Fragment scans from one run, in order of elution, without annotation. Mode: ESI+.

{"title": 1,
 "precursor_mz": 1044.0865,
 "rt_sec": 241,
 "mz": [228.1386, 245.1153, 246.1205, 342.1850, 355.1631, 356.1507, 373.1745, 455.2646, 456.2721, 472.2907, 486.2632, 583.3253, 584.3271, 638.3493, 682.4034, 827.4301, 828.4312, 829.4330, 865.4749, 926.4891, 1032.6160, 1033.6115],
 "rel": [3, 100, 18, 8, 4, 5, 9, 7, 4, 4, 4, 35, 12, 7, 3, 37, 22, 7, 5, 4, 10, 5]}

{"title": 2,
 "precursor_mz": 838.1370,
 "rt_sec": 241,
 "mz": [70.0701, 197.1327, 209.0945, 226.1230, 245.1164, 246.1187, 340.1636, 342.1846, 425.2527, 427.2786, 453.2498, 455.2691, 472.3005, 522.2653, 555.3245, 583.3262, 584.3290, 636.3458, 638.3501, 653.3681, 682.3964, 827.4332],
 "rel": [7, 8, 7, 9, 100, 22, 15, 9, 6, 6, 16, 10, 9, 6, 10, 32, 12, 6, 7, 16, 6, 17]}

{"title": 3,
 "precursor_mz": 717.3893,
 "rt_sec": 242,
 "mz": [169.1356, 197.1302, 200.1414, 242.1534, 245.1160, 246.1179, 296.1982, 310.1430, 342.1868, 355.1636, 381.2131, 382.2180, 409.2108, 410.2072, 455.2688, 472.2879, 480.2809, 508.2777, 509.2761, 583.3260, 584.3271, 682.3876],
 "rel": [34, 10, 9, 8, 100, 19, 11, 26, 14, 14, 37, 15, 51, 17, 20, 11, 14, 51, 16, 61, 29, 10]}

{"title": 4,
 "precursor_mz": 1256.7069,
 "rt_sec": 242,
 "mz": [245.1159, 246.1185, 342.1815, 356.1532, 373.1725, 453.2474, 455.2696, 472.2936, 583.3259, 584.3253, 635.3466, 636.3460, 638.3481, 653.3624, 654.3627, 827.4329, 828.4361, 829.4354, 926.5051, 927.5016, 1032.6072, 1033.6244],
 "rel": [100, 8, 12, 7, 16, 11, 10, 10, 42, 19, 10, 8, 6, 51, 27, 98, 41, 13, 9, 7, 13, 8]}

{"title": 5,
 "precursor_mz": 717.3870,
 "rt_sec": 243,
 "mz": [70.0727, 86.1005, 169.1350, 215.1441, 217.1375, 229.1573, 244.1298, 245.1160, 246.1212, 296.2007, 310.1411, 342.1803, 356.1523, 381.2157, 409.2107, 427.2748, 455.2659, 480.2838, 508.2775, 583.3257, 584.3345, 607.3466],
 "rel": [7, 10, 28, 9, 7, 13, 8, 100, 10, 7, 21, 17, 7, 14, 52, 8, 13, 13, 26, 47, 8, 9]}

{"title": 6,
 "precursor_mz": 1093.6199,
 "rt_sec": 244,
 "mz": [199.1103, 227.1055, 229.1238, 247.1319, 308.1987, 342.1825, 344.1843, 345.1874, 455.2260, 455.2641, 472.2426, 555.3323, 583.3261, 584.3255, 638.3483, 865.4776, 926.4954, 927.5037, 928.4959, 1025.5729, 1032.6115, 1033.6178],
 "rel": [5, 23, 5, 5, 6, 5, 100, 21, 5, 6, 8, 5, 30, 7, 6, 6, 44, 19, 5, 5, 9, 6]}

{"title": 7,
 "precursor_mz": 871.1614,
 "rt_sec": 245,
 "mz": [101.0740, 199.1112, 227.1043, 296.2003, 340.1633, 342.1761, 344.1829, 345.1897, 427.2784, 453.2476, 455.2686, 472.2918, 546.3045, 555.3248, 583.3264, 584.3278, 585.3286, 635.3420, 636.3585, 638.3445, 653.3593, 654.3667],
 "rel": [12, 13, 26, 17, 19, 11, 100, 18, 7, 20, 28, 8, 7, 9, 45, 14, 8, 8, 7, 11, 30, 11]}

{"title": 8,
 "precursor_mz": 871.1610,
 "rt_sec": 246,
 "mz": [120.0869, 199.1102, 226.1193, 227.1051, 229.1216, 296.2006, 340.1626, 342.1856, 344.1834, 345.1839, 453.2502, 454.2348, 455.2676, 473.2475, 473.2931, 583.3248, 584.3370, 635.3617, 638.3491, 653.3166, 653.3625, 654.3660],
 "rel": [8, 18, 11, 32, 12, 21, 23, 12, 100, 13, 19, 11, 13, 8, 8, 48, 18, 9, 18, 9, 26, 17]}

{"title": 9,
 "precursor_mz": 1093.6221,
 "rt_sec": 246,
 "mz": [200.1420, 227.1040, 229.1223, 247.1335, 326.1721, 344.1836, 345.1838, 454.2338, 455.2655, 472.2404, 472.2985, 555.3323, 583.3285, 584.3306, 638.3498, 865.4695, 926.4959, 927.4949, 928.4963, 1025.5774, 1032.6099, 1033.6149],
 "rel": [5, 12, 4, 6, 4, 100, 23, 5, 8, 13, 5, 6, 25, 10, 6, 7, 37, 18, 7, 7, 8, 6]}

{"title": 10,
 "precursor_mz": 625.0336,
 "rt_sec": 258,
 "mz": [331.9549, 393.9716, 413.9778, 415.9732, 455.9890, 475.9947, 477.9897, 540.0063, 541.0090, 558.0170, 622.0291, 623.0318],
 "rel": [1, 2, 1, 1, 2, 2, 4, 10, 2, 4, 100, 19]}

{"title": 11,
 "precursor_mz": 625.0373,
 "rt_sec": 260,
 "mz": [393.9714, 413.9782, 415.9737, 455.9876, 475.9938, 477.9906, 540.0062, 541.0075, 558.0166, 622.0289, 623.0317],
 "rel": [2, 1, 1, 2, 2, 4, 10, 2, 3, 100, 18]}

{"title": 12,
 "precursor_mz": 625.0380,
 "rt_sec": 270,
 "mz": [331.9560, 393.9716, 413.9771, 415.9729, 455.9880, 475.9948, 477.9898, 540.0060, 541.0082, 558.0168, 622.0287, 623.0313],
 "rel": [1, 2, 1, 2, 2, 2, 4, 11, 2, 4, 100, 19]}

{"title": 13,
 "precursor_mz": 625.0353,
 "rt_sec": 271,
 "mz": [331.9561, 393.9716, 413.9768, 415.9732, 455.9871, 475.9941, 477.9897, 540.0063, 541.0089, 558.0167, 622.0292, 623.0323],
 "rel": [1, 2, 1, 1, 2, 2, 4, 11, 1, 4, 100, 19]}

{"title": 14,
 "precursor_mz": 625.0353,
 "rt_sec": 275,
 "mz": [393.9723, 413.9768, 415.9744, 455.9880, 475.9945, 477.9893, 540.0064, 541.0099, 558.0168, 622.0292, 623.0317],
 "rel": [2, 2, 1, 2, 2, 4, 10, 1, 3, 100, 19]}

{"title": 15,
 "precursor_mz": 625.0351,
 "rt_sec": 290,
 "mz": [393.9721, 413.9785, 415.9735, 455.9886, 475.9951, 477.9902, 540.0063, 541.0087, 558.0171, 622.0292, 623.0316],
 "rel": [2, 1, 1, 2, 2, 4, 10, 1, 4, 100, 19]}

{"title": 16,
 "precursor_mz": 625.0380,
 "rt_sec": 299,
 "mz": [331.9553, 393.9708, 413.9786, 415.9747, 455.9889, 475.9951, 477.9897, 540.0062, 541.0095, 558.0184, 622.0297, 623.0328],
 "rel": [1, 2, 1, 1, 2, 2, 4, 10, 1, 4, 100, 19]}

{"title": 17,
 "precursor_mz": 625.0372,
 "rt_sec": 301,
 "mz": [393.9725, 413.9780, 415.9746, 455.9875, 475.9941, 477.9905, 540.0061, 541.0101, 558.0182, 622.0297, 623.0319],
 "rel": [2, 1, 1, 2, 2, 4, 10, 1, 3, 100, 19]}

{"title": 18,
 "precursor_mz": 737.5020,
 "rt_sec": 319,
 "mz": [437.1888, 737.5018],
 "rel": [2, 100]}

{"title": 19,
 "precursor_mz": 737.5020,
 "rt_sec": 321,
 "mz": [737.5027],
 "rel": [100]}

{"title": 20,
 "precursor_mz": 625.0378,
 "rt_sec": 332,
 "mz": [393.9715, 413.9778, 415.9736, 455.9880, 475.9940, 477.9905, 540.0064, 541.0085, 558.0172, 622.0295, 623.0323],
 "rel": [2, 2, 1, 2, 2, 4, 11, 1, 4, 100, 19]}

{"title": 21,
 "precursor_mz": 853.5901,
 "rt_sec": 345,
 "mz": [853.4555, 853.5851],
 "rel": [3, 100]}

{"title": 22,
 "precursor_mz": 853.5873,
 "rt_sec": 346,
 "mz": [853.4907, 853.5852],
 "rel": [3, 100]}

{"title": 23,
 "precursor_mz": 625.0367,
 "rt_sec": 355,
 "mz": [331.9553, 393.9710, 413.9783, 415.9737, 455.9883, 475.9943, 477.9893, 540.0063, 541.0093, 558.0167, 622.0295, 623.0322],
 "rel": [1, 2, 1, 1, 2, 2, 4, 10, 1, 4, 100, 19]}

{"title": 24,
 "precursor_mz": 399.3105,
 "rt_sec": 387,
 "mz": [115.9671, 399.3093],
 "rel": [14, 100]}

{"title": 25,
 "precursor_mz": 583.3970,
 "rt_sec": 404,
 "mz": [311.2984, 368.3534, 369.3541, 558.0163, 583.3965],
 "rel": [2, 12, 2, 9, 100]}

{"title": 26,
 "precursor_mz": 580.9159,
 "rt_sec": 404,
 "mz": [117.0957, 123.1218, 175.1368, 311.3008, 368.3552, 371.2361],
 "rel": [31, 24, 25, 19, 100, 16]}

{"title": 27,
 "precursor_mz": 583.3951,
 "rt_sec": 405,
 "mz": [123.1225, 311.2991, 368.3539, 369.3553, 394.3666, 558.0103, 583.3945],
 "rel": [5, 6, 19, 8, 3, 7, 100]}

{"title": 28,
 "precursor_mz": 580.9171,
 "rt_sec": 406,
 "mz": [312.3058, 368.3544, 369.3546],
 "rel": [20, 100, 33]}

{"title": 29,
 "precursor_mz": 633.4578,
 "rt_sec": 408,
 "mz": [633.4573],
 "rel": [100]}

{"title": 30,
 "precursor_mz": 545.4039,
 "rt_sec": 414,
 "mz": [528.4759, 545.4043],
 "rel": [2, 100]}

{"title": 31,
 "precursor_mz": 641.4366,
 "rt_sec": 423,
 "mz": [117.0939, 175.1398, 186.1288, 641.4377],
 "rel": [4, 2, 2, 100]}

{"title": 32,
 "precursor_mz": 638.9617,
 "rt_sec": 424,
 "mz": [117.0950, 175.1346, 233.1790, 313.2068, 505.3259],
 "rel": [100, 62, 21, 28, 24]}

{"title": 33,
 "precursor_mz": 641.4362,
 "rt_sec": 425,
 "mz": [117.0942, 175.1349, 255.1584, 641.4377],
 "rel": [3, 3, 2, 100]}

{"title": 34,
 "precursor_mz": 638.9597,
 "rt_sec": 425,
 "mz": [115.0836, 117.0964, 175.1383, 233.1772, 313.2046, 487.3232],
 "rel": [65, 100, 99, 60, 37, 44]}

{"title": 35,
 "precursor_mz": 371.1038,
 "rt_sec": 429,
 "mz": [73.0529, 91.0641, 149.0506, 167.0595, 225.0455, 267.0022, 268.9833, 269.9817, 281.0544, 283.0365, 284.0324, 285.0124, 286.0118, 287.0097, 288.0111, 299.0653, 300.0695, 301.0625, 303.0222, 355.0744, 368.4263, 369.4330],
 "rel": [20, 18, 7, 10, 5, 29, 21, 8, 10, 13, 8, 100, 25, 19, 5, 49, 9, 5, 8, 5, 12, 8]}

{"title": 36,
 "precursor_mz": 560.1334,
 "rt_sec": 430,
 "mz": [223.0646, 224.0671, 225.0645, 226.0479, 227.0441, 228.0432, 283.0536, 287.0130, 288.0058, 299.0717, 300.0623, 301.0635, 302.0647, 303.0697, 356.0738, 357.0705, 358.0747, 359.0717, 374.0941, 560.1320],
 "rel": [7, 11, 13, 7, 6, 6, 4, 8, 5, 4, 9, 10, 5, 4, 10, 8, 14, 9, 4, 100]}

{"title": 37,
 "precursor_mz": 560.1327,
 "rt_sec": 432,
 "mz": [224.0665, 225.0657, 226.0669, 300.0627, 301.0617, 302.0590, 356.0768, 357.0655, 358.0730, 359.0672, 560.1335],
 "rel": [15, 19, 15, 12, 18, 15, 12, 20, 23, 14, 100]}

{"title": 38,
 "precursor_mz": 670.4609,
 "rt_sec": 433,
 "mz": [117.0938, 175.1387, 233.1786, 389.2598, 667.4592, 667.7888, 668.1012, 670.4593],
 "rel": [5, 3, 2, 2, 2, 2, 2, 100]}

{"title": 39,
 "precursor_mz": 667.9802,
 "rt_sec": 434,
 "mz": [81.0383, 115.0811, 117.0955, 175.1361, 186.1277, 215.1514, 233.1791, 313.2003, 389.2534],
 "rel": [20, 21, 100, 70, 21, 22, 51, 31, 19]}

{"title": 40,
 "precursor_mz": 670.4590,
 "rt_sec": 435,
 "mz": [81.0396, 115.0800, 117.0954, 175.1369, 186.1275, 233.1822, 447.2921, 621.4145, 667.4481, 667.7943, 668.1292, 668.4647, 670.4595],
 "rel": [1, 1, 4, 3, 1, 2, 1, 1, 1, 1, 1, 1, 100]}

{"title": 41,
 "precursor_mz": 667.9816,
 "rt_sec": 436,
 "mz": [117.0953, 175.1375, 186.1283, 233.1744, 291.2227, 389.2541, 429.2885, 563.3682, 622.0261],
 "rel": [100, 92, 22, 28, 30, 21, 24, 24, 25]}

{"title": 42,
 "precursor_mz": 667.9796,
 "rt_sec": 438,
 "mz": [117.0952, 175.1367, 233.1803, 313.2015, 389.2581, 622.0302],
 "rel": [72, 100, 93, 39, 60, 47]}

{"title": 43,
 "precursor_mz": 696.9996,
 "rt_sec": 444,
 "mz": [117.0961, 157.1059, 175.1362, 186.1248, 233.1780, 255.1579, 339.0170, 371.2440, 447.2936, 522.5273],
 "rel": [100, 21, 77, 29, 56, 24, 22, 34, 21, 25]}

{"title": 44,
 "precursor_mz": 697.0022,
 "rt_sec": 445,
 "mz": [117.0957, 157.1102, 175.1380, 215.1521, 233.1776, 313.1980, 371.2399, 389.2544, 622.0337, 680.4620],
 "rel": [67, 14, 100, 18, 35, 15, 12, 19, 12, 14]}

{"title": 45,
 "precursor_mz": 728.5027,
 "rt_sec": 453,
 "mz": [117.0956, 175.1354, 176.1408, 186.1264, 233.1766, 686.4363, 728.5007],
 "rel": [6, 6, 2, 1, 3, 2, 100]}

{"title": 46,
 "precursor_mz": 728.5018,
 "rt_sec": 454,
 "mz": [117.0965, 118.0968, 175.1370, 215.1474, 233.1759, 291.2217, 313.2025, 429.2805, 685.4310, 728.5001],
 "rel": [5, 1, 4, 1, 2, 1, 1, 1, 1, 100]}

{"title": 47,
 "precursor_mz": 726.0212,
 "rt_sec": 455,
 "mz": [81.0354, 99.0861, 117.0947, 157.1085, 175.1363, 186.1257, 215.1499, 233.1792, 291.2207, 313.2023, 349.2598, 371.2490, 389.2537, 447.3018, 661.4458],
 "rel": [13, 11, 100, 22, 76, 34, 19, 33, 17, 15, 12, 14, 12, 13, 11]}

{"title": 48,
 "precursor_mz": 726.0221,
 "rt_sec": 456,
 "mz": [99.0864, 115.0797, 117.0956, 118.0991, 157.1100, 175.1362, 176.1403, 186.1292, 233.1779, 244.1672, 255.1604, 291.2211, 313.2012, 331.2144, 371.2389, 390.2574, 429.2812, 505.3426, 685.4438],
 "rel": [9, 12, 100, 12, 11, 84, 13, 35, 41, 11, 12, 23, 16, 8, 13, 11, 15, 14, 14]}

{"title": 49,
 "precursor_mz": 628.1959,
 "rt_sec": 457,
 "mz": [73.0530, 167.0597, 223.0668, 224.0678, 225.0467, 267.0023, 281.0532, 285.0124, 286.0132, 297.0850, 299.0641, 300.0650, 301.0621, 355.0719, 356.0725, 357.0706, 359.0309, 360.0317, 371.1035, 372.1038, 373.0930, 429.0909],
 "rel": [8, 8, 57, 11, 23, 8, 11, 38, 9, 8, 51, 13, 8, 100, 34, 19, 25, 8, 22, 8, 7, 9]}

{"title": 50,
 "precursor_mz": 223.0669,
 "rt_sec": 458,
 "mz": [91.0628, 151.0279, 169.0379, 189.0236, 191.0058, 195.0033, 196.9768, 207.0352, 208.0388, 209.0142, 210.0151, 211.0108],
 "rel": [6, 9, 5, 5, 27, 4, 5, 41, 6, 100, 8, 5]}

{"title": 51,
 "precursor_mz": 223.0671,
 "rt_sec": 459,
 "mz": [169.0368, 191.0044, 207.0357, 208.0334, 209.0149, 210.0164, 211.0108],
 "rel": [14, 57, 65, 9, 100, 17, 13]}

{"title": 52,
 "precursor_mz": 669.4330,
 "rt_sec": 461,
 "mz": [87.0508, 227.1306, 361.0272, 475.2987, 646.4275, 647.4369, 653.4598, 667.4563, 669.4326],
 "rel": [10, 5, 3, 3, 6, 3, 6, 8, 100]}

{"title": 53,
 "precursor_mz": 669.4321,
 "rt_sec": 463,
 "mz": [87.0498, 175.1371, 189.1171, 227.1318, 475.2843, 483.3738, 622.0248, 646.4280, 646.9269, 647.4349, 667.4593, 667.7983, 669.4330],
 "rel": [9, 3, 2, 2, 2, 3, 2, 4, 5, 3, 3, 4, 100]}

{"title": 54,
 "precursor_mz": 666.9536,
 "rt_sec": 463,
 "mz": [87.0486, 136.0642, 203.1304, 646.4251, 646.9299, 665.4361],
 "rel": [100, 26, 29, 57, 51, 28]}

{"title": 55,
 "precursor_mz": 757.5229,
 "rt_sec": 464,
 "mz": [117.0956, 118.0974, 175.1364, 186.1286, 233.1805, 291.2177, 313.2012, 331.2114, 371.2448, 389.2570, 447.2987, 757.5213],
 "rel": [7, 1, 3, 3, 4, 1, 2, 1, 1, 1, 1, 100]}

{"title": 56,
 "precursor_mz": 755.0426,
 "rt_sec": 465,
 "mz": [99.0862, 117.0957, 175.1361, 186.1281, 215.1452, 233.1794, 234.1835, 291.2161, 313.2074, 710.3884, 711.3810, 712.3984, 713.3873, 751.5040],
 "rel": [25, 100, 100, 51, 14, 50, 15, 19, 21, 19, 49, 20, 14, 21]}

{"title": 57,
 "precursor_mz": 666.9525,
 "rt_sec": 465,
 "mz": [87.0497, 497.2829, 646.4310, 664.4796],
 "rel": [100, 24, 38, 29]}

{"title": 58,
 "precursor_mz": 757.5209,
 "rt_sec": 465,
 "mz": [81.0377, 99.0855, 117.0961, 157.1103, 175.1361, 186.1294, 215.1472, 233.1783, 244.1700, 291.2180, 313.2005, 331.2090, 389.2517, 390.2635, 429.2818, 487.3219, 621.4176, 757.5225],
 "rel": [1, 1, 5, 1, 5, 1, 1, 2, 1, 1, 1, 1, 1, 1, 1, 1, 1, 100]}

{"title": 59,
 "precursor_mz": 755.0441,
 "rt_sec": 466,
 "mz": [99.0842, 115.0803, 117.0956, 157.1087, 175.1366, 176.1391, 186.1284, 215.1509, 233.1777, 244.1723, 291.2164, 313.2006, 371.2371, 389.2529, 487.3341, 505.3366, 519.2640, 545.3692, 679.4744, 710.3851, 711.3821, 712.3826],
 "rel": [20, 13, 100, 15, 73, 13, 38, 13, 38, 15, 19, 14, 10, 21, 14, 10, 11, 11, 11, 17, 44, 15]}

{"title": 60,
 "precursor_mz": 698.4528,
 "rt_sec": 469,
 "mz": [87.0495, 203.1330, 261.1721, 299.0751, 355.0705, 417.2546, 475.2864, 675.4448, 675.9467, 676.4554, 698.4521],
 "rel": [11, 3, 3, 3, 6, 3, 3, 5, 4, 4, 100]}

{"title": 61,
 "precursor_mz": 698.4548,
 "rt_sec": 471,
 "mz": [87.0484, 299.0650, 359.0349, 675.4511, 675.9693, 676.4565, 698.4528],
 "rel": [5, 2, 2, 6, 2, 3, 100]}

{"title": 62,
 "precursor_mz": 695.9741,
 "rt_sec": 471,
 "mz": [87.0497, 203.1348, 417.2341, 675.4613, 675.9554, 676.4435, 693.4706],
 "rel": [100, 28, 23, 35, 25, 24, 35]}

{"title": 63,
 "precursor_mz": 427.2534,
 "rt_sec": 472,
 "mz": [164.9889, 179.0039, 180.9845, 183.0007, 194.9993, 196.9800, 197.0143, 198.0157, 198.9938, 210.9940, 213.0100, 214.0086, 214.9890, 217.0032, 229.0043, 230.0062, 232.9985, 247.0136, 265.0762, 266.0770, 281.0714, 427.2531],
 "rel": [24, 48, 41, 21, 48, 25, 100, 17, 80, 35, 97, 16, 50, 18, 88, 17, 26, 26, 54, 18, 46, 93]}

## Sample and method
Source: Staphylococcus aureus
Mass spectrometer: maXis
Preparation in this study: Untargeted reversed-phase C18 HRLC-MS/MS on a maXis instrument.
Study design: Untargeted metabolomics of Staphylococcus aureus grown in cation-adjusted Mueller-Hinton broth (CA-MHB) as part of an antimicrobial resistance metabolomics project.
Method: RP-C18 untargeted HRLC-MS/MS, maXis
Medium: CA-MHB
Project: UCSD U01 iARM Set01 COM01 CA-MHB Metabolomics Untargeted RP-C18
